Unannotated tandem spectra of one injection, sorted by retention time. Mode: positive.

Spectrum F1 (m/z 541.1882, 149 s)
120.048/2.1
120.079/2.8
121.064/4.2
134.103/1.9
147.044/2.5
151.037/2.2
157.099/1.9
163.066/2.0
167.073/2.4
175.058/3.7
176.078/3.0
177.051/4.0
185.061/2.2
190.085/7.5
201.163/2.2
203.103/2.0
207.064/4.2
209.090/2.3
213.069/2.4
216.072/2.2
227.164/2.0
233.082/5.2
233.115/3.4
234.112/41.6
235.118/5.2
245.077/2.2
259.105/2.6
275.092/5.7
281.076/8.4
347.094/10.4
348.095/3.0
379.131/2.3
538.266/4.6
539.173/2.7
539.218/3.9
541.187/100.0

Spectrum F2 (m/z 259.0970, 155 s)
131.049/8.6
132.052/1.4
158.058/1.3
159.043/2.3
161.058/2.2
171.083/1.6
172.078/1.1
177.054/3.6
187.043/1.4
188.043/1.5
188.069/2.4
189.055/33.8
190.058/6.7
198.066/1.1
199.078/1.1
201.056/6.1
202.025/2.2
202.061/1.1
202.086/1.8
203.033/3.0
203.068/2.2
205.050/8.8
213.053/3.8
215.033/1.6
215.070/1.0
217.049/7.8
217.086/3.8
227.071/15.6
228.076/1.7
229.051/35.1
230.053/4.5
231.064/2.0
243.067/1.7
243.108/1.6
244.074/4.7
259.099/100.0

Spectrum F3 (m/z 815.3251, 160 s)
85.030/2.8
105.034/62.9
121.065/23.2
145.048/3.1
147.045/3.9
152.107/15.3
153.110/3.1
173.092/2.4
175.038/8.7
177.058/8.3
183.066/3.3
200.079/2.9
207.066/15.9
211.074/2.5
213.039/2.6
213.090/4.5
224.110/3.8
229.085/3.4
234.114/2.5
235.115/2.7
240.104/10.8
242.116/9.0
249.064/2.7
254.119/96.8
255.122/13.0
260.131/4.3
314.158/5.5
544.202/14.7
545.206/7.7
562.215/31.4
563.213/5.5
564.219/2.5
564.249/2.3
653.180/2.4
813.376/2.7
815.328/100.0

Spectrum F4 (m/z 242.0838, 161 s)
105.019/48.4
106.020/5.3
115.037/11.1
128.046/6.7
131.030/51.0
131.071/4.1
143.061/4.7
145.047/7.0
154.056/4.4
155.034/6.1
157.042/8.2
158.016/5.9
159.024/12.0
161.038/7.3
171.016/8.7
173.033/19.7
175.014/18.4
181.034/4.6
185.043/4.6
187.014/39.0
188.998/4.1
189.029/100.0
199.050/4.6
201.027/35.1
202.032/6.1
203.041/4.9
209.034/3.9
210.038/6.5
211.045/6.2
212.054/4.3
213.024/15.0
215.042/7.3
224.079/22.0
225.041/4.6
227.035/8.2
228.048/5.4

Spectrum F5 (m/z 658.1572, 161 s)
119.031/4.7
134.042/3.7
147.025/8.8
172.053/5.4
175.015/22.7
177.029/4.1
200.042/2.8
202.058/8.7
203.059/2.5
207.035/53.0
208.038/7.0
216.069/2.7
224.077/6.9
230.085/28.9
231.088/8.2
232.063/3.3
234.080/3.5
244.094/3.0
245.048/5.5
246.052/2.9
260.090/3.1
272.089/25.1
273.089/3.0
286.030/4.8
290.100/9.4
306.106/3.1
332.033/4.8
351.052/2.9
352.093/5.5
369.066/5.7
426.095/2.5
655.133/4.3
656.095/4.2
656.122/3.8
656.165/3.3
658.157/100.0

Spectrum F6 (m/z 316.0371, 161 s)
115.024/1.9
160.016/1.5
173.024/2.1
174.030/11.6
186.030/2.2
198.025/2.4
199.035/3.8
200.041/2.0
201.013/3.5
202.021/7.1
206.012/1.4
213.010/1.5
214.023/4.0
215.029/1.6
216.036/1.6
227.028/2.3
227.997/1.8
228.032/3.7
230.012/7.0
241.000/1.7
244.026/14.5
245.030/3.8
255.018/7.9
255.988/2.3
256.025/7.5
257.028/2.5
258.004/15.8
259.010/1.9
270.001/2.1
272.014/8.9
273.027/4.7
283.004/2.0
285.998/10.2
288.038/1.4
301.015/8.7
316.038/100.0

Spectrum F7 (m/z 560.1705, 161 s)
121.048/16.8
127.020/5.9
145.007/5.1
147.023/15.7
152.087/14.2
157.080/4.8
159.022/7.7
173.035/5.5
175.013/53.5
176.022/7.0
176.044/14.0
190.056/7.5
200.044/7.0
205.040/5.0
207.037/40.4
208.039/8.3
218.051/5.6
219.044/5.9
219.144/8.0
229.055/15.2
231.067/6.8
234.079/20.4
235.091/5.2
237.152/5.4
245.046/5.1
247.062/62.8
248.063/14.6
259.060/6.0
261.089/5.0
305.031/5.3
360.143/7.2
380.081/11.8
498.059/5.8
558.158/12.2
558.197/6.5
560.171/100.0

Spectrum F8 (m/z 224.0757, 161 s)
77.028/4.6
105.019/100.0
106.022/8.0
119.071/7.6
121.012/8.0
121.049/15.6
133.073/4.3
150.061/4.3
157.079/3.9
159.009/2.4
164.047/3.9
167.067/4.6
176.959/4.7
181.026/1.6
189.098/3.4
190.030/10.0
196.152/4.9
199.015/4.7
205.062/3.6
205.131/3.5
205.174/6.6
206.055/3.4
208.983/3.8
220.030/1.6
224.075/38.1

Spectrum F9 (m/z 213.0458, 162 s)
83.040/6.8
117.049/5.5
119.068/7.3
129.052/12.0
131.030/10.6
137.040/13.4
141.048/23.5
144.034/6.3
145.043/7.4
152.037/7.4
152.064/5.6
153.048/21.1
154.056/26.0
155.063/33.4
157.042/9.0
163.015/19.7
165.050/5.5
167.048/22.8
167.109/6.1
167.983/5.5
168.050/10.7
171.041/7.7
173.013/6.5
177.043/5.5
178.052/12.1
179.006/7.9
179.063/27.8
180.016/33.6
181.041/10.5
182.048/26.9
183.002/19.6
184.010/6.1
195.041/44.2
197.067/36.5
198.021/8.8
213.045/100.0

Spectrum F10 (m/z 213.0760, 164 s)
81.033/12.9
84.053/8.2
127.061/11.1
141.069/10.0
142.075/8.9
143.997/7.5
145.064/8.6
153.074/22.9
154.074/13.2
155.085/11.8
157.119/13.6
159.121/15.4
167.086/13.9
168.099/15.7
169.036/17.9
169.104/28.2
176.031/14.3
177.016/13.2
177.133/13.2
178.085/11.1
179.036/22.1
179.083/12.5
180.042/57.5
181.041/10.0
181.091/7.9
184.034/9.6
185.064/15.7
195.068/42.1
195.134/8.6
196.052/8.2
196.075/23.6
197.096/23.9
198.053/12.5
198.105/8.9
199.064/15.4
213.073/100.0

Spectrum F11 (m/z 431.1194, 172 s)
85.026/2.0
86.096/2.3
109.028/2.2
121.030/2.8
127.039/1.4
137.060/2.7
141.055/4.1
147.042/1.8
159.113/1.3
165.054/15.9
166.058/2.8
183.066/100.0
184.070/10.6
185.074/1.2
185.139/1.9
213.162/1.4
219.139/1.2
249.116/1.0
259.045/1.7
272.096/1.3
305.091/1.1
354.101/1.0
431.122/4.7

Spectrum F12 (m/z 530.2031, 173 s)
85.029/3.1
121.067/2.7
129.068/3.2
135.042/3.1
146.061/2.6
147.046/5.3
162.053/4.3
175.038/12.6
175.062/6.6
176.075/3.0
177.055/7.9
189.082/5.1
190.087/12.5
200.069/2.9
203.071/15.3
204.068/2.8
207.067/58.8
207.103/2.6
208.072/8.1
216.104/4.5
227.067/2.8
229.087/8.5
234.113/100.0
235.117/12.1
245.081/15.5
246.087/4.0
249.112/3.3
299.090/33.4
300.090/6.3
306.074/6.7
367.089/4.2
369.120/10.4
527.198/3.0
527.245/3.1
528.192/5.5
530.204/91.3

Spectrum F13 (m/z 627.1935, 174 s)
121.029/24.2
127.036/6.6
136.039/10.2
137.061/5.5
139.038/10.4
141.054/4.3
154.049/6.7
160.078/3.2
165.055/12.8
175.040/8.5
175.063/6.9
177.054/8.4
183.066/100.0
184.072/6.1
189.079/5.9
190.085/8.4
207.068/13.5
216.103/4.1
220.099/4.9
229.085/4.4
234.113/49.3
235.118/6.8
245.081/4.2
250.049/3.7
265.071/12.2
280.079/7.2
283.085/20.5
298.092/8.8
299.089/10.3
306.079/7.3
327.170/3.2
379.140/11.3
380.142/3.7
396.165/12.1
608.248/3.4
624.251/3.7

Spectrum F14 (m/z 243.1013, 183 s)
95.049/2.3
103.053/3.4
115.052/2.8
120.080/39.1
128.064/4.1
129.069/5.8
131.050/38.5
143.085/3.1
145.065/4.0
148.050/2.8
158.059/3.9
159.044/13.5
171.046/4.1
171.089/2.6
172.049/3.7
173.060/7.4
175.039/16.4
176.040/3.3
177.060/5.3
185.060/6.0
186.031/4.0
186.061/5.0
187.044/11.4
187.081/4.0
188.042/5.9
189.055/60.8
190.057/7.9
197.053/2.3
201.053/11.7
203.069/3.2
213.054/9.2
214.063/4.3
215.107/2.9
227.073/4.5
229.084/2.3
243.103/100.0

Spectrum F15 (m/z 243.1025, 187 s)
120.080/3.2
131.050/25.9
132.053/3.3
133.064/3.4
145.064/9.6
153.071/4.3
155.085/6.1
158.069/3.3
159.045/12.0
161.064/3.3
173.062/13.3
175.039/7.3
176.041/7.0
177.055/7.1
183.061/3.0
184.092/5.5
185.062/6.1
186.077/3.3
187.039/18.5
188.046/3.3
188.071/3.1
189.055/84.8
190.062/8.0
199.043/3.0
200.046/2.5
201.055/14.7
202.058/7.0
203.072/7.3
211.081/3.9
212.047/3.0
212.086/5.4
213.054/8.4
213.083/3.9
215.072/2.7
229.086/9.9
243.104/100.0

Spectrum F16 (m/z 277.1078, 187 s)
104.953/4.5
105.035/7.3
107.088/2.9
115.055/2.8
119.088/3.5
133.065/3.8
144.108/3.4
145.088/3.4
147.043/3.3
148.054/3.3
155.092/3.4
159.044/2.9
159.096/3.0
160.058/3.0
161.062/5.3
162.054/3.6
165.060/3.6
177.053/3.3
188.044/3.3
189.053/5.7
189.079/3.1
190.061/6.7
191.034/25.5
195.031/3.7
201.059/3.6
205.051/53.7
205.990/3.0
206.060/14.6
209.064/4.8
219.066/3.0
220.070/9.0
231.100/6.1
259.098/5.5
261.071/3.3
264.080/3.6
277.109/100.0

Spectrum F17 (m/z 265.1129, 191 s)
134.060/100.0
153.070/14.2
155.085/8.4
157.065/7.5
158.074/8.2
165.072/7.4
165.089/17.4
167.086/8.2
170.072/10.7
171.080/26.4
173.098/8.7
175.072/9.4
181.067/10.0
182.071/8.5
183.080/24.1
185.094/10.2
188.081/9.1
189.086/7.8
193.088/30.4
197.097/22.9
198.104/46.2
199.075/32.6
199.106/11.8
200.083/13.4
201.093/15.2
204.121/7.5
214.097/26.0
215.098/7.3
219.142/9.6
229.123/97.1
230.125/8.3
234.112/92.7
235.118/11.2
247.132/66.3
248.139/13.5
265.113/11.5

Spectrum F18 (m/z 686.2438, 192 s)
105.034/25.8
119.051/6.1
121.028/10.6
127.036/3.5
139.042/3.4
145.050/4.1
147.043/10.5
150.093/6.1
151.039/3.3
155.070/36.5
156.074/4.4
162.056/4.2
175.038/12.2
176.071/3.9
177.055/8.5
179.072/4.6
205.050/4.7
207.065/100.0
208.068/12.7
224.108/58.3
225.112/6.2
227.067/3.3
234.113/4.5
242.118/29.1
243.122/4.1
265.111/3.3
275.095/3.5
281.110/3.7
283.083/5.3
325.112/3.3
351.104/4.2
369.116/12.3
370.122/3.9
468.694/4.1
527.215/3.7
684.347/4.5

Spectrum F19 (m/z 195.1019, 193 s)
103.054/10.7
104.056/1.7
105.041/1.2
105.068/3.2
107.048/10.3
107.086/1.0
108.053/1.4
111.046/1.2
120.055/1.1
124.051/1.2
131.049/2.8
135.081/14.6
136.085/1.1
139.040/25.0
145.072/1.2
153.037/1.2
154.063/100.0
155.068/8.1
163.075/67.4
164.080/6.6
167.070/3.7
170.042/1.6
184.051/1.2
195.103/69.9

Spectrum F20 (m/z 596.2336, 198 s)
116.047/5.1
121.066/4.5
134.060/100.0
135.063/4.8
147.042/10.2
152.070/5.1
152.107/3.9
163.077/3.4
167.071/10.3
173.057/4.3
175.039/6.1
177.057/6.3
191.072/3.5
207.066/23.8
218.081/7.1
221.082/4.6
229.086/5.1
245.079/6.1
256.138/4.4
259.094/3.8
267.066/8.2
273.059/3.9
273.154/3.5
274.069/6.2
288.084/3.9
296.114/24.4
297.110/8.1
302.099/5.4
313.144/35.7
349.135/3.5
453.119/4.0
458.165/42.0
459.171/8.3
480.109/3.6
540.137/6.5
596.233/21.2

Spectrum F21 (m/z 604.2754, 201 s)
85.029/3.4
153.070/2.6
157.099/2.7
173.083/14.0
174.093/4.2
175.041/3.4
177.055/5.7
189.125/2.5
200.071/45.4
201.075/10.0
207.067/5.2
208.070/3.2
215.105/3.3
218.081/100.0
219.084/14.3
224.114/3.2
227.034/5.5
229.091/3.2
258.116/3.7
259.097/3.3
260.092/6.4
290.102/2.5
320.114/8.7
321.117/3.9
326.104/4.1
344.114/36.4
345.115/9.4
345.244/3.2
348.090/2.9
349.142/6.0
362.124/34.0
363.126/5.7
380.135/25.7
381.136/3.9
602.284/3.2
604.277/81.2

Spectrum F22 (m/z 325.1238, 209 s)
85.027/1.3
134.061/2.8
165.067/1.8
176.062/1.3
186.031/1.6
186.064/1.4
194.070/1.4
201.055/4.2
202.057/1.4
205.064/4.6
211.075/1.2
213.049/1.4
219.171/1.6
221.057/1.2
222.068/2.0
233.059/2.2
239.071/3.9
241.049/1.4
243.070/1.3
244.106/1.7
249.058/1.4
250.064/2.4
253.083/2.1
259.094/1.4
265.084/28.5
266.094/2.1
271.098/5.8
281.078/1.4
285.112/2.5
292.076/2.3
293.082/7.2
294.090/2.3
297.116/2.8
307.096/5.9
323.144/2.3
325.125/100.0

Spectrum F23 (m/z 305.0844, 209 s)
99.044/15.9
103.019/4.9
111.028/2.8
131.048/13.4
132.056/2.3
143.053/1.9
159.046/2.5
161.057/3.6
173.058/8.4
175.040/8.1
181.063/2.2
185.061/2.4
187.038/6.2
189.055/46.9
190.057/2.4
199.039/1.7
201.055/11.9
201.089/1.9
203.069/6.6
211.078/3.2
213.051/2.0
214.058/2.8
243.103/100.0
244.063/2.1
244.105/14.6
245.110/3.5
247.084/4.6
253.090/6.0
255.103/3.1
259.103/3.3
276.113/2.9
277.103/2.0
287.079/8.6
288.078/2.2
288.123/2.5
305.083/9.4

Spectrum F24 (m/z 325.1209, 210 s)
105.036/8.6
131.049/8.6
134.060/36.8
135.063/8.7
145.054/8.7
155.089/12.3
158.039/8.9
160.079/10.2
163.058/8.3
165.071/8.5
175.064/8.1
178.079/8.2
183.080/14.4
185.063/7.7
194.071/8.7
201.053/14.8
211.075/14.0
213.055/10.7
217.050/7.9
222.070/10.2
227.070/7.8
239.072/43.9
240.075/9.7
241.051/17.9
241.085/8.7
243.061/8.1
253.086/14.4
256.063/10.8
259.099/16.4
265.086/100.0
266.095/13.5
271.099/23.3
285.110/38.6
286.116/9.1
292.074/13.4
297.111/20.8

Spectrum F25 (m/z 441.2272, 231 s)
86.096/21.2
109.029/13.6
117.072/8.1
119.085/12.2
126.048/11.5
132.057/8.5
134.059/8.2
147.078/10.2
159.080/13.2
161.062/9.3
169.069/12.4
171.079/21.1
175.113/9.5
185.099/8.8
192.090/11.2
197.096/10.4
199.124/8.7
211.110/15.7
213.086/9.3
223.111/14.0
251.070/10.1
265.117/8.4
267.104/10.5
280.144/10.5
291.140/14.6
335.204/25.4
347.163/8.8
353.215/16.7
354.212/11.0
363.181/12.4
365.180/8.4
379.214/8.5
381.202/22.9
383.186/19.7
425.168/9.0
441.227/100.0

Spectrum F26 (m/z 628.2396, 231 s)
134.060/3.8
149.060/4.1
167.068/4.2
175.035/4.8
177.055/5.9
191.074/10.5
200.070/7.5
203.038/3.8
207.065/16.3
208.070/8.3
209.081/17.7
216.102/8.5
229.077/3.9
233.092/4.3
234.108/6.2
242.118/25.1
243.113/4.5
260.127/10.4
263.106/4.4
281.077/28.4
282.088/5.7
283.095/100.0
284.098/13.0
288.090/4.0
295.056/11.6
321.074/4.3
325.071/16.4
326.069/5.2
367.100/4.3
381.125/4.6
405.136/5.2
417.156/5.1
465.157/4.3
501.176/7.2
626.226/4.6
628.242/26.4

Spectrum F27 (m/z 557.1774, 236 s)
123.078/9.2
134.064/12.5
137.055/8.6
177.055/13.5
183.082/9.0
189.091/15.6
204.109/8.1
205.048/10.0
214.124/29.7
219.181/10.3
229.089/8.6
235.113/8.4
239.106/13.3
242.117/16.9
245.123/8.2
255.054/14.1
259.100/27.3
260.129/13.9
273.060/23.5
281.078/35.7
282.114/15.7
283.096/69.2
284.100/12.1
288.089/22.4
291.192/9.8
297.074/100.0
298.079/22.4
299.085/18.9
300.123/9.0
301.099/14.6
315.083/37.7
327.156/15.0
375.089/9.4
540.127/8.9
555.272/8.4
557.170/12.5

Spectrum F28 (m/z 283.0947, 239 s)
168.081/1.4
169.085/0.6
180.080/3.0
181.090/6.2
182.095/1.7
183.103/1.1
194.098/0.7
196.113/20.4
197.117/1.3
198.136/0.5
210.133/0.6
223.097/0.8
224.104/0.7
230.048/0.5
238.158/0.7
248.137/0.9
253.087/3.1
254.093/0.5
265.106/0.9
266.154/1.7
267.156/0.9
281.075/0.6
283.096/100.0

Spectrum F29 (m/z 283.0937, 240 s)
180.079/1.3
181.088/1.4
194.098/0.8
196.112/11.8
197.118/1.4
203.038/0.6
210.126/0.7
223.095/0.7
224.141/0.6
253.083/3.6
254.087/1.0
265.104/0.6
266.154/0.9
283.094/100.0

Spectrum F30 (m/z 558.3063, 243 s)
81.069/4.9
135.118/6.3
147.045/5.1
159.116/6.2
163.075/8.3
163.112/5.6
169.071/9.4
175.074/19.4
176.073/7.4
194.056/5.3
199.071/5.9
203.073/5.4
219.071/5.6
231.100/6.5
236.086/5.9
247.122/5.0
255.142/6.2
257.085/10.1
267.138/5.5
296.131/13.1
297.130/9.7
312.124/7.0
313.153/4.9
331.146/6.4
333.124/5.9
335.099/5.5
335.115/5.5
345.127/6.4
444.220/5.0
447.197/5.2
476.241/5.7
506.251/8.0
524.271/6.7
542.130/5.3
556.276/5.2
558.306/100.0

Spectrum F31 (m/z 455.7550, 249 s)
86.096/100.0
99.079/5.9
120.045/7.4
122.051/5.2
126.058/5.1
127.086/5.1
137.077/6.8
155.997/5.4
156.050/6.6
175.119/11.3
187.087/6.5
189.050/6.0
224.103/9.9
229.091/25.0
233.088/5.3
233.129/6.6
250.162/5.3
252.144/8.3
253.145/7.1
254.125/5.4
261.122/13.5
267.989/5.4
279.172/6.9
305.115/7.8
311.169/6.8
326.671/6.2
340.679/5.9
341.179/7.6
347.030/5.4
349.194/8.7
349.672/9.5
379.210/9.3
411.237/8.8
438.246/8.0
439.234/6.5
454.198/20.4

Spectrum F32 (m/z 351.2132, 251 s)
131.086/1.6
134.059/1.9
150.051/1.6
151.192/2.0
159.065/1.6
163.106/1.9
163.142/1.9
178.084/2.0
188.070/2.0
189.058/1.7
191.070/3.5
195.079/1.6
196.108/1.7
215.135/1.6
216.076/1.9
227.058/1.6
231.083/2.3
233.097/1.6
237.027/1.6
246.071/2.0
247.088/3.4
248.086/1.6
257.049/1.7
281.078/2.8
282.069/1.7
296.091/2.0
299.095/1.7
303.196/1.6
306.121/2.3
323.097/2.2
331.091/2.2
337.089/1.8
339.119/2.2
349.150/5.5
349.198/21.3
351.215/100.0

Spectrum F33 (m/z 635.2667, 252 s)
125.056/12.6
127.042/17.2
134.061/12.4
159.083/13.3
161.060/22.1
167.069/17.0
187.078/13.3
187.113/14.7
200.071/28.1
207.139/28.1
209.094/17.5
213.097/13.0
242.082/17.0
256.135/31.1
257.135/14.6
285.108/19.6
287.136/20.3
288.087/29.8
289.090/28.2
329.077/15.6
351.202/17.5
367.190/15.3
369.203/19.2
370.213/19.5
372.097/40.8
379.248/19.0
391.193/12.4
413.191/25.1
473.217/19.2
474.726/27.8
475.238/25.3
589.267/28.2
590.260/28.1
599.246/12.3
617.259/16.1
635.268/100.0

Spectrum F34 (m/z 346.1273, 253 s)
81.031/3.7
183.065/2.2
199.078/3.2
211.075/1.8
227.053/2.2
227.979/2.5
241.039/3.9
242.035/2.4
243.168/3.0
244.058/3.6
256.055/2.5
257.030/2.3
258.041/2.2
270.076/2.0
271.039/2.1
271.080/4.4
272.055/1.9
273.056/3.2
275.038/3.1
275.200/2.1
283.048/2.7
286.028/2.0
286.070/8.5
288.084/4.1
298.071/26.2
299.073/4.2
300.086/3.1
301.095/4.4
314.103/5.4
316.078/33.1
317.080/4.2
318.055/2.3
331.100/4.8
344.113/5.4
344.152/2.9
346.128/100.0

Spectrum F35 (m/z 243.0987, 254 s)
120.081/3.2
131.049/24.8
132.051/4.8
144.078/3.5
145.065/5.8
147.045/7.4
152.065/3.5
153.063/5.2
155.089/3.6
158.065/3.1
159.042/11.5
166.065/3.9
168.079/3.1
172.076/5.4
173.062/9.2
173.082/19.1
174.090/4.1
175.040/13.0
185.059/4.0
187.038/13.6
188.043/5.8
188.074/3.0
189.022/5.6
189.055/68.3
196.074/7.0
197.059/3.2
199.038/3.6
199.062/4.1
200.069/13.2
201.056/17.2
203.072/6.7
212.084/4.8
213.057/5.3
227.057/41.5
228.081/4.8
243.099/100.0

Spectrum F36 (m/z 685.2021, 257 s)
135.045/1.0
145.048/1.0
152.070/1.1
189.101/1.0
207.068/2.0
259.103/1.0
273.063/1.6
288.086/1.7
289.054/1.0
296.111/1.2
324.049/1.6
327.117/1.9
339.072/11.7
340.077/2.0
351.212/4.1
352.121/2.3
354.016/1.1
354.096/100.0
355.098/22.4
356.105/1.4
361.180/1.0
395.125/1.0
502.285/1.1

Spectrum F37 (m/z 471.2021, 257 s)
95.049/40.9
128.063/31.4
133.066/37.6
133.100/47.1
135.079/31.4
145.067/41.3
145.102/37.2
147.085/34.7
155.085/31.8
161.097/39.7
165.066/40.1
173.094/31.8
179.081/32.2
185.098/56.2
193.102/45.5
195.065/29.3
205.102/33.1
206.108/31.8
211.111/38.4
219.123/30.6
223.098/71.9
227.070/29.3
229.087/100.0
240.112/41.7
243.104/72.3
245.107/36.4
247.110/40.5
253.126/66.6
255.141/31.8
265.110/87.6
299.108/30.2
365.178/58.7
383.185/38.4
413.199/68.6
453.206/43.8
471.207/76.9

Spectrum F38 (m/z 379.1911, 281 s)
95.010/11.8
96.012/1.2
159.009/100.0
160.012/4.3
161.005/3.8
163.149/1.2
313.141/2.1
371.105/1.1
377.230/1.0
379.193/10.7

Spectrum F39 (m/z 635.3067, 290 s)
149.094/9.6
169.100/11.8
171.116/11.2
175.113/10.8
181.092/11.2
195.118/16.4
215.109/11.1
267.176/22.2
275.173/10.3
281.080/100.0
282.083/18.2
285.063/20.6
291.174/10.3
319.170/9.5
327.193/14.4
336.163/21.4
337.177/19.9
355.184/20.3
356.198/11.1
373.204/11.4
377.196/52.5
377.228/24.8
378.195/9.4
379.230/11.8
381.208/14.8
387.199/12.2
405.205/29.3
423.216/24.4
424.219/14.3
433.195/12.6
441.223/21.9
451.211/44.0
469.222/55.5
470.226/12.8
487.230/26.7
529.240/13.3

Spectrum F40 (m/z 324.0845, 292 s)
85.030/8.6
98.978/10.1
107.088/10.1
134.058/10.8
147.044/9.6
159.063/9.8
166.044/11.1
184.091/10.6
189.060/8.8
197.070/11.6
198.045/9.8
211.076/23.2
213.056/15.1
225.057/9.6
227.068/22.7
229.085/9.8
237.092/8.6
239.071/19.1
249.064/8.8
251.059/10.3
255.062/8.6
259.090/11.8
271.095/33.5
281.081/38.5
282.081/20.4
283.088/9.1
283.135/9.6
287.096/11.1
289.177/11.3
292.056/31.0
293.080/10.6
297.109/27.0
304.112/10.6
307.085/31.2
322.109/30.5
324.082/100.0

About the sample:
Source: Citrus sinensis
Mass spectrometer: maXis 4G
Preparation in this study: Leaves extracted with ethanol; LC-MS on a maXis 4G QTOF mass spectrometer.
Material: leaf
Method: maXis 4G LC-MS
Extract: ethanol
Data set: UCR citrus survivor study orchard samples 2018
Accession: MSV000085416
